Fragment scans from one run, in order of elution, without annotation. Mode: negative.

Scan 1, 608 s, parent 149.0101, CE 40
10 to 30%: [84.489 74.991 69.211 51.564]
over 30%: [149.010]

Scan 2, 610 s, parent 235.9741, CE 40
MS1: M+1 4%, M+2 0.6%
up to 10%: [235.974 191.985]
over 30%: [59.014]

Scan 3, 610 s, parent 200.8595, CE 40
up to 10%: [59.014]
over 30%: [200.860 99.926]

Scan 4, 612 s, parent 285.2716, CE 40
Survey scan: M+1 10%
10 to 30%: [245.197 114.192 76.117 74.269 58.161 56.947]
over 30%: [285.272]

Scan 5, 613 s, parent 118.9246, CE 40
up to 10%: [101.931 101.925 99.926 95.050]
over 30%: [118.925]

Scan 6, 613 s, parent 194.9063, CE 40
10 to 30%: [189.045 152.933 133.010 131.014 75.090]
over 30%: [194.907 176.895]

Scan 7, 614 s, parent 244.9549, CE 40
10 to 30%: [143.925]
over 30%: [244.956 142.925]

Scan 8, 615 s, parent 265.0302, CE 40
10 to 30%: [172.966 131.014 100.887]
over 30%: [221.025 142.925 133.010]

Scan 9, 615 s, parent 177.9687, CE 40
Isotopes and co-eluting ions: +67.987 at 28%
up to 10%: [151.953 129.920 90.924]
over 30%: [59.014]

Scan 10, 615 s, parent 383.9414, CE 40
10 to 30%: [235.973 167.874 57.993 53.948 53.025]
over 30%: [59.014]

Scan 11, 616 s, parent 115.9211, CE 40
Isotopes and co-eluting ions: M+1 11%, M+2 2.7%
up to 10%: [100.926]
over 30%: [115.921 99.926]

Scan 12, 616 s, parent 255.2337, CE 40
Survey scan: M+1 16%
up to 10%: [63.808]
over 30%: [255.234]

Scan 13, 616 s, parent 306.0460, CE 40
10 to 30%: [180.886 73.979]
over 30%: [288.034 175.021 174.025 131.014 125.923]

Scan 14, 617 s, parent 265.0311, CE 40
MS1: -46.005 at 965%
10 to 30%: [265.033 221.025 131.014 73.081 71.919 56.022 55.914 54.919]
over 30%: [142.925 133.010]

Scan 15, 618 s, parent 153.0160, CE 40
10 to 30%: [153.016]
over 30%: [133.010]

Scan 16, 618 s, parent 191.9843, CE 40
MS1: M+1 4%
up to 10%: [107.927]
over 30%: [59.014]

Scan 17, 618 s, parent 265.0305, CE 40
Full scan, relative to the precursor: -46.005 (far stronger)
10 to 30%: [265.030 221.025 220.900 99.029]
over 30%: [142.925 133.010]

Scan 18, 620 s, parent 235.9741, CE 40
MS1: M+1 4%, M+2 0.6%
up to 10%: [235.974 191.984]
over 30%: [59.014]

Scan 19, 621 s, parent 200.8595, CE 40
up to 10%: [100.926 59.014]
over 30%: [200.860 99.926]

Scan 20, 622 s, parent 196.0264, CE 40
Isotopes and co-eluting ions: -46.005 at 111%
over 30%: [178.016 176.019 132.013 62.040]

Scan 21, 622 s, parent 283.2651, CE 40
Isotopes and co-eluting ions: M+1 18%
up to 10%: [70.815]
over 30%: [283.265]

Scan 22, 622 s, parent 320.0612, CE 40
over 30%: [239.192 197.258 152.944 107.164 60.565 55.560]

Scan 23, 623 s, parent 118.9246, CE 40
up to 10%: [102.930 101.931 101.924 99.926]
over 30%: [118.925]

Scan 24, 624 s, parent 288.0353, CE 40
over 30%: [288.034 59.014]

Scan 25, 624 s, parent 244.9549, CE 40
up to 10%: [143.925 114.503]
over 30%: [244.955 142.925]

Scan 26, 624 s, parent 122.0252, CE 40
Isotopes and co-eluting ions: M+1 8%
over 30%: [122.025 94.030 66.035]

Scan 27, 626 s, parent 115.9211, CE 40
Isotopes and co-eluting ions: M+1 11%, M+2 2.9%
over 30%: [115.921 99.926]

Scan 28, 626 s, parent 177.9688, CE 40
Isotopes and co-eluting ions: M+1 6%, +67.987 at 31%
up to 10%: [90.924 77.759 53.588]
over 30%: [59.014]

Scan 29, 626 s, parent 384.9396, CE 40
10 to 30%: [262.042 151.177 129.909 99.933]
over 30%: [59.014]

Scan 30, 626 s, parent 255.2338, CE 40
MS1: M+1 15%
up to 10%: [63.808]
over 30%: [255.234]

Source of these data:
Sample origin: Mus musculus
Acquired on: Thermo Q Exactive HF hybrid Orbitrap
Sample: strain: FVB129 (wild-type control for FMR1); genotype: wild type; material: anterior cingulate cortex; sample source: Anterior Cingulate Cortex; chromatography: Reversed phase; Thermo Hypersil GOLD aQ (100 x 2.1mm,1.9um); treatment: WT
Project: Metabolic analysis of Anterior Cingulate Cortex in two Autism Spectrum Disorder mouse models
